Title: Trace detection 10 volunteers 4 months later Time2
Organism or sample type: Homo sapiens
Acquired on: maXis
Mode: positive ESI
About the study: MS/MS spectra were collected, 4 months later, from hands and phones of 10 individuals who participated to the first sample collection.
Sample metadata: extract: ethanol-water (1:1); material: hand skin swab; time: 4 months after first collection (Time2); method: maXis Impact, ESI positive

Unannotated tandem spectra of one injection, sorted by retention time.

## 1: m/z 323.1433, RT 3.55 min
<peaks>
[97.0358,0.12];
[159.0387,0.10];
[256.0998,0.11];
[268.1991,0.12];
[270.0111,0.10];
[270.1027,0.10];
[271.1733,0.10];
[289.0787,0.10];
[299.0716,0.11];
[323.1479,1.00]
</peaks>

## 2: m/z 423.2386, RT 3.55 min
<peaks>
[89.0569,0.08];
[117.0860,0.09];
[133.0863,0.09];
[141.0927,0.09];
[144.0749,0.22];
[249.1428,0.09];
[421.1801,0.07];
[421.2189,0.07];
[421.2749,0.09];
[423.2427,1.00]
</peaks>

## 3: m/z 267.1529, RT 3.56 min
<peaks>
[109.0994,0.17];
[119.0843,0.23];
[151.0717,0.20];
[170.0404,0.20];
[183.1123,0.22];
[208.1427,0.23];
[230.1140,0.19];
[233.1065,0.18];
[249.1502,0.20];
[267.1553,1.00]
</peaks>

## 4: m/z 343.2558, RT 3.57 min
<peaks>
[100.1099,0.15];
[156.1369,0.32];
[163.0739,0.09];
[173.1645,0.31];
[181.0471,0.09];
[251.2112,0.11];
[252.1951,0.20];
[269.2215,0.24];
[325.2495,0.35];
[343.2562,1.00]
</peaks>

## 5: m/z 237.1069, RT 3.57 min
<peaks>
[139.0293,0.10];
[171.0851,0.10];
[178.0665,0.11];
[185.0737,0.10];
[191.1773,0.10];
[197.0948,0.10];
[204.1534,0.11];
[221.1546,0.10];
[227.1015,0.11];
[237.1092,1.00]
</peaks>

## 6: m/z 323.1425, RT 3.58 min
<peaks>
[87.0399,0.29];
[137.0907,0.24];
[190.0480,0.26];
[192.9951,0.34];
[216.0901,0.25];
[251.1456,0.26];
[264.1336,0.27];
[300.9120,0.32];
[307.1933,0.26];
[323.1454,1.00]
</peaks>

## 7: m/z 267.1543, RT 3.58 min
<peaks>
[109.1013,0.16];
[123.0411,0.20];
[123.0786,0.16];
[161.0882,0.15];
[167.0019,0.15];
[197.2346,0.19];
[212.1238,0.22];
[234.0736,0.17];
[251.1267,0.20];
[267.1574,1.00]
</peaks>

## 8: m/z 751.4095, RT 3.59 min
<peaks>
[89.0596,0.18];
[133.0868,0.19];
[393.2062,0.14];
[405.2190,0.10];
[450.2757,0.11];
[537.1683,0.10];
[690.9498,0.11];
[749.2849,0.19];
[749.4323,0.14];
[751.4155,1.00]
</peaks>

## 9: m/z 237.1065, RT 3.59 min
<peaks>
[99.0418,0.04];
[140.0331,0.05];
[185.0845,0.04];
[195.0987,0.09];
[197.0725,0.05];
[223.0617,0.04];
[226.1069,0.04];
[227.0686,0.04];
[228.0624,0.04];
[237.1103,1.00]
</peaks>

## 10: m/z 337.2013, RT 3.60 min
<peaks>
[120.0832,0.12];
[152.0639,0.12];
[185.0818,0.11];
[220.1317,0.12];
[225.1324,0.11];
[229.0794,0.11];
[234.1162,0.12];
[291.1871,0.12];
[335.1846,0.17];
[337.2057,1.00]
</peaks>

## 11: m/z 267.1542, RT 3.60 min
<peaks>
[105.0342,0.14];
[137.0604,0.16];
[138.0267,0.16];
[155.1100,0.17];
[197.0418,0.14];
[231.1081,0.13];
[250.1436,0.16];
[258.0813,0.13];
[259.1247,0.14];
[267.1580,1.00]
</peaks>

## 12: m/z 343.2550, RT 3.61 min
<peaks>
[105.0375,0.48];
[127.0358,0.47];
[155.1090,0.60];
[249.1793,0.56];
[250.1027,0.61];
[262.1288,0.55];
[279.0958,0.56];
[325.2148,0.47];
[327.1880,0.61];
[343.2517,1.00]
</peaks>

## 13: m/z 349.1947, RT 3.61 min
<peaks>
[147.0420,0.12];
[185.0521,0.09];
[195.1021,0.09];
[237.1009,0.14];
[263.0996,0.11];
[267.1439,0.09];
[292.1252,0.10];
[331.6686,0.10];
[343.2469,0.10];
[349.1961,1.00]
</peaks>

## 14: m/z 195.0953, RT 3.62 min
<peaks>
[83.9337,0.21];
[101.0563,0.23];
[105.0729,0.21];
[113.0593,0.20];
[113.9669,0.31];
[121.0666,0.20];
[138.0664,0.28];
[154.0311,0.25];
[185.0790,0.21];
[195.0920,1.00]
</peaks>

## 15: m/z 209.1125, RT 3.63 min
<peaks>
[99.0410,0.11];
[107.0447,0.14];
[115.0723,0.10];
[133.0998,0.32];
[135.1134,0.10];
[137.0955,0.19];
[149.1267,0.16];
[151.0103,0.10];
[156.0707,0.12];
[209.1148,1.00]
</peaks>

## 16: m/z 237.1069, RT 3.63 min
<peaks>
[155.0480,0.33];
[163.0774,0.28];
[171.0199,0.31];
[172.0600,0.31];
[182.0184,0.29];
[191.0782,0.28];
[195.0958,0.59];
[196.0985,0.52];
[213.1039,0.50];
[237.1083,1.00]
</peaks>

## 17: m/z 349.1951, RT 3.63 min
<peaks>
[97.0630,0.12];
[114.0944,0.14];
[171.1215,0.12];
[228.1013,0.13];
[233.9821,0.13];
[241.0903,0.12];
[314.1917,0.12];
[347.1772,0.16];
[347.2465,0.18];
[349.1961,1.00]
</peaks>

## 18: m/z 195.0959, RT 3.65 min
<peaks>
[123.0786,0.24];
[126.0417,0.27];
[147.0308,0.32];
[152.0590,0.24];
[160.0642,0.28];
[172.8468,0.24];
[177.0216,0.29];
[179.1037,0.17];
[182.0912,0.34];
[195.0932,1.00]
</peaks>

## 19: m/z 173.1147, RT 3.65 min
<peaks>
[95.0838,0.34];
[101.0563,0.13];
[109.0989,0.18];
[113.0954,0.45];
[119.9589,0.13];
[131.1170,0.13];
[137.0972,0.21];
[150.1239,0.12];
[155.1045,1.00];
[156.1050,0.16]
</peaks>

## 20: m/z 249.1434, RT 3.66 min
<peaks>
[100.0784,0.78];
[163.0340,0.84];
[179.9437,1.00];
[198.0683,0.91];
[207.1014,0.96];
[213.0349,0.84];
[213.0639,0.97];
[217.0713,0.85];
[225.0845,0.81];
[227.1375,0.90]
</peaks>

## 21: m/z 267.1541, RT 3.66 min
<peaks>
[91.0550,0.23];
[156.9970,0.21];
[157.0619,0.20];
[174.0709,0.21];
[206.0916,0.22];
[223.0944,0.19];
[229.0161,0.22];
[233.1093,0.21];
[236.1033,0.19];
[267.1550,1.00]
</peaks>

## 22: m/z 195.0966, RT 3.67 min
<peaks>
[108.0293,0.32];
[115.8423,0.30];
[117.0665,0.27];
[135.0825,0.25];
[139.9814,0.24];
[151.9438,0.22];
[156.0585,0.35];
[170.9707,0.32];
[171.0670,0.28];
[195.0950,1.00]
</peaks>

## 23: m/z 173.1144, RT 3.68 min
<peaks>
[95.0841,0.50];
[109.1017,0.31];
[113.0963,1.00];
[131.0374,0.32];
[132.0021,0.55];
[133.0063,0.32];
[137.0938,0.43];
[150.0143,0.45];
[155.1046,0.80];
[173.1173,0.66]
</peaks>

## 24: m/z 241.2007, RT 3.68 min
<peaks>
[98.0303,0.04];
[112.0354,0.03];
[123.1155,0.08];
[141.1471,0.04];
[149.1186,0.04];
[155.0705,0.04];
[166.0825,0.03];
[181.1580,0.04];
[217.1067,0.04];
[241.2035,1.00]
</peaks>

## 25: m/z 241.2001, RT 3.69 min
<peaks>
[99.0456,0.11];
[121.0624,0.04];
[123.1145,0.09];
[133.0959,0.05];
[198.9688,0.05];
[218.0962,0.05];
[218.1197,0.04];
[221.0897,0.06];
[229.1339,0.04];
[241.2037,1.00]
</peaks>

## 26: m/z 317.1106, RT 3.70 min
<peaks>
[151.0500,0.42];
[156.0759,0.43];
[210.0248,0.38];
[230.1020,0.39];
[238.0767,0.34];
[248.0614,0.38];
[251.0987,0.34];
[259.1891,0.40];
[315.1792,0.39];
[317.1132,1.00]
</peaks>

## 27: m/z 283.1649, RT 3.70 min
<peaks>
[107.0482,1.00];
[123.0479,0.33];
[145.0948,0.26];
[149.0676,0.25];
[163.1105,0.25];
[175.0783,0.26];
[176.0910,0.25];
[185.0821,0.27];
[189.1268,0.36];
[253.1306,0.27]
</peaks>

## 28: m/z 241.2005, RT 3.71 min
<peaks>
[123.1152,0.09];
[153.0892,0.04];
[174.9887,0.03];
[197.1062,0.04];
[208.0824,0.03];
[209.1501,0.03];
[222.1088,0.04];
[225.1445,0.03];
[239.0696,0.04];
[241.2011,1.00]
</peaks>

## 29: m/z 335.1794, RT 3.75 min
<peaks>
[122.0807,0.08];
[135.1150,0.08];
[160.0268,0.09];
[205.0790,0.09];
[223.1305,0.08];
[277.2773,0.08];
[311.1378,0.08];
[318.2306,0.08];
[329.9064,0.08];
[335.1840,1.00]
</peaks>

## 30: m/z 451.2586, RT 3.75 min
<peaks>
[167.0677,0.22];
[208.0654,0.24];
[249.1096,0.29];
[335.1385,0.27];
[335.1783,0.30];
[411.1402,0.24];
[413.1022,0.22];
[432.2627,0.29];
[449.2453,0.44];
[451.2636,1.00]
</peaks>

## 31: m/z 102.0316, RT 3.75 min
<peaks>
[79.0155,0.56];
[82.0231,0.39];
[88.0215,1.00];
[88.0400,0.18];
[89.0232,0.25];
[90.8635,0.11];
[91.0229,0.17];
[97.0284,0.36];
[99.9114,0.07];
[100.0291,0.17]
</peaks>

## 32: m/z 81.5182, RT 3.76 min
<peaks>
[79.0165,1.00];
[79.9419,0.41]
</peaks>

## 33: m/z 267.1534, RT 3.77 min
<peaks>
[115.0064,0.15];
[193.1006,0.18];
[213.0586,0.18];
[227.1260,0.15];
[231.0723,0.20];
[245.1113,0.16];
[249.1438,0.30];
[252.7161,0.16];
[256.0810,0.16];
[267.1573,1.00]
</peaks>

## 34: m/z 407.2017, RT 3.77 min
<peaks>
[123.0392,0.13];
[125.0919,0.15];
[133.0837,0.14];
[159.1192,0.14];
[212.1271,0.14];
[221.7443,0.14];
[226.1223,0.14];
[360.1731,0.13];
[405.0556,0.14];
[407.2012,1.00]
</peaks>

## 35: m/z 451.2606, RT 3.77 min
<peaks>
[225.1113,0.15];
[236.1003,0.15];
[251.1255,0.14];
[280.1447,0.18];
[335.1776,0.17];
[341.2593,0.16];
[381.1768,0.13];
[431.2326,0.14];
[449.2540,0.22];
[451.2645,1.00]
</peaks>

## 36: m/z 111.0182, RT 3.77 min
<peaks>
[88.0045,0.36];
[88.0227,0.74];
[91.0286,0.45];
[91.9118,0.43];
[97.0300,0.56];
[97.9536,0.33];
[99.0142,1.00];
[100.0109,0.83];
[100.0337,0.58];
[102.0273,0.55]
</peaks>

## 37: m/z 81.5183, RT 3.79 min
<peaks>
[79.0180,1.00];
[79.2972,0.13]
</peaks>

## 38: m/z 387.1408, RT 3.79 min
<peaks>
[206.0719,0.45];
[245.1142,0.44];
[277.0962,0.41];
[301.6758,0.47];
[314.0334,0.45];
[337.1093,0.59];
[351.1154,0.75];
[369.1314,1.00];
[385.2223,0.49];
[387.1446,0.65]
</peaks>

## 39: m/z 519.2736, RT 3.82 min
<peaks>
[128.0542,0.18];
[209.1145,0.18];
[237.1196,0.24];
[322.8806,0.18];
[336.6862,0.19];
[422.1678,0.18];
[461.2297,0.19];
[482.2497,0.18];
[517.2894,0.24];
[519.2812,1.00]
</peaks>

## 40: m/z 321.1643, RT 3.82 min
<peaks>
[95.0813,0.51];
[119.0887,0.45];
[187.1239,0.47];
[198.0463,0.50];
[214.1027,0.51];
[221.1105,0.48];
[262.1195,0.45];
[274.8500,0.50];
[299.1268,0.52];
[319.1871,1.00]
</peaks>

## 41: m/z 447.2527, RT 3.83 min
<peaks>
[124.0811,0.10];
[227.1269,0.16];
[233.0823,0.08];
[241.1111,0.07];
[245.1376,0.07];
[342.2267,0.07];
[389.2494,0.19];
[413.2155,0.07];
[445.2776,0.07];
[447.2550,1.00]
</peaks>

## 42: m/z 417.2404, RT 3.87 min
<peaks>
[167.0661,0.65];
[175.0745,0.66];
[181.0513,0.75];
[191.0685,0.91];
[357.1311,0.55];
[399.1902,0.61];
[401.2261,0.60];
[415.2018,0.78];
[415.2706,0.55];
[417.2425,1.00]
</peaks>

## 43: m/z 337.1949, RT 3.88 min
<peaks>
[143.0213,0.06];
[173.1376,0.06];
[179.0534,0.07];
[181.0858,0.07];
[262.1356,0.06];
[291.0862,0.06];
[297.0697,0.14];
[319.1858,0.07];
[335.1846,0.29];
[337.1985,1.00]
</peaks>

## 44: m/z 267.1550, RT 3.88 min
<peaks>
[135.1126,0.16];
[176.0831,0.14];
[188.0561,0.14];
[189.0477,0.15];
[198.0603,0.17];
[205.0846,0.23];
[216.2163,0.15];
[226.1252,0.18];
[249.1446,0.17];
[267.1540,1.00]
</peaks>

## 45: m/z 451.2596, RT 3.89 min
<peaks>
[251.1239,0.19];
[261.1376,0.28];
[349.1653,0.19];
[351.2208,0.20];
[393.2171,0.24];
[401.1873,0.19];
[431.2363,0.22];
[449.2168,0.58];
[449.2551,0.85];
[451.2628,1.00]
</peaks>

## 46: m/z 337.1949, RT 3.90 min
<peaks>
[132.0854,0.11];
[137.0945,0.12];
[197.1204,0.10];
[210.0278,0.12];
[221.1135,0.13];
[225.1169,0.11];
[290.1798,0.10];
[297.1132,0.10];
[335.1811,0.32];
[337.1993,1.00]
</peaks>

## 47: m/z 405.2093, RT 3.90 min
<peaks>
[121.0690,0.34];
[163.1106,0.35];
[167.0665,0.54];
[213.1126,0.61];
[245.1358,0.43];
[291.1197,0.33];
[359.1176,0.40];
[387.2008,0.52];
[403.1804,0.45];
[403.2180,1.00]
</peaks>

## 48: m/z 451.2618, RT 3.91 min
<peaks>
[121.0931,0.16];
[195.0997,0.20];
[225.1059,0.17];
[231.1226,0.21];
[245.1393,0.27];
[251.1626,0.19];
[437.0926,0.17];
[449.2497,0.70];
[449.7109,0.17];
[451.2610,1.00]
</peaks>

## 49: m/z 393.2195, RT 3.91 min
<peaks>
[175.0705,0.15];
[189.1577,0.16];
[272.1964,0.18];
[290.1459,0.17];
[357.1953,0.16];
[391.1679,0.30];
[391.2091,0.78];
[391.3149,0.16];
[391.4567,0.17];
[393.2210,1.00]
</peaks>

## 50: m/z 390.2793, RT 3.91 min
<peaks>
[207.0989,0.91];
[217.1568,0.69];
[219.0850,0.55];
[303.1158,0.52];
[354.2623,0.63];
[368.0723,0.62];
[382.1916,0.60];
[383.1143,0.53];
[383.1688,0.53];
[390.2781,1.00]
</peaks>

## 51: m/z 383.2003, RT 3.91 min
<peaks>
[175.1495,0.51];
[196.1338,0.68];
[213.1633,0.47];
[228.1169,0.49];
[335.1834,0.47];
[365.2470,0.62];
[371.0949,0.49];
[381.1915,0.51];
[381.2239,0.82];
[383.2039,1.00]
</peaks>

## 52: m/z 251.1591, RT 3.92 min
<peaks>
[123.0776,0.05];
[127.1571,0.05];
[133.1074,0.04];
[169.1241,0.06];
[175.1441,0.04];
[176.0355,0.04];
[180.0962,0.04];
[193.1064,0.04];
[238.0798,0.04];
[251.1613,1.00]
</peaks>

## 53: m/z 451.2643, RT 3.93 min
<peaks>
[105.0364,0.13];
[251.1603,0.45];
[265.1454,0.14];
[335.1843,0.13];
[407.1408,0.14];
[448.2557,0.15];
[449.2070,0.51];
[449.2185,0.41];
[449.2493,0.89];
[451.2669,1.00]
</peaks>

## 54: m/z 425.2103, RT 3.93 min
<peaks>
[209.0798,0.32];
[225.1048,0.39];
[263.1696,0.23];
[305.1544,0.42];
[405.2101,0.25];
[416.7180,0.22];
[423.2045,0.25];
[423.2377,0.23];
[423.2784,0.36];
[425.2124,1.00]
</peaks>

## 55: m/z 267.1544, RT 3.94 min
<peaks>
[83.0900,0.29];
[141.0999,0.27];
[176.1147,0.30];
[200.0961,0.28];
[208.0423,0.29];
[208.0853,0.36];
[226.0743,0.31];
[244.1088,0.31];
[257.1042,0.30];
[267.1543,1.00]
</peaks>

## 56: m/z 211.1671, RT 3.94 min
<peaks>
[99.0455,0.34];
[109.0932,0.34];
[125.9858,0.43];
[127.1100,0.32];
[133.1018,0.46];
[135.1152,0.75];
[175.1504,1.00];
[191.0730,0.43];
[193.1628,0.37];
[200.0877,0.36]
</peaks>

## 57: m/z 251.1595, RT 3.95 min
<peaks>
[84.0506,0.09];
[91.0570,0.09];
[112.0334,0.08];
[125.0941,0.12];
[167.1024,0.08];
[200.0933,0.08];
[205.1074,0.08];
[221.1074,0.08];
[233.1422,0.11];
[251.1633,1.00]
</peaks>

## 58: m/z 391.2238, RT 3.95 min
<peaks>
[111.0761,0.41];
[125.0942,0.48];
[203.1297,0.38];
[217.1416,0.75];
[231.1240,0.37];
[242.2033,0.32];
[245.1390,0.79];
[373.2199,1.00];
[389.1920,0.75];
[389.2353,0.36]
</peaks>

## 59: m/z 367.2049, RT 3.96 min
<peaks>
[96.9927,0.31];
[109.1015,0.29];
[239.1866,0.30];
[275.1683,0.29];
[321.2089,0.32];
[337.2341,0.30];
[365.1331,0.36];
[365.1917,0.53];
[365.2380,0.32];
[367.2058,1.00]
</peaks>

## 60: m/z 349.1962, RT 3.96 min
<peaks>
[206.1234,0.17];
[244.0995,0.18];
[245.1609,0.26];
[256.0999,0.20];
[267.0889,0.22];
[273.0905,0.17];
[293.1333,0.19];
[326.1897,0.19];
[347.1844,0.32];
[349.1971,1.00]
</peaks>
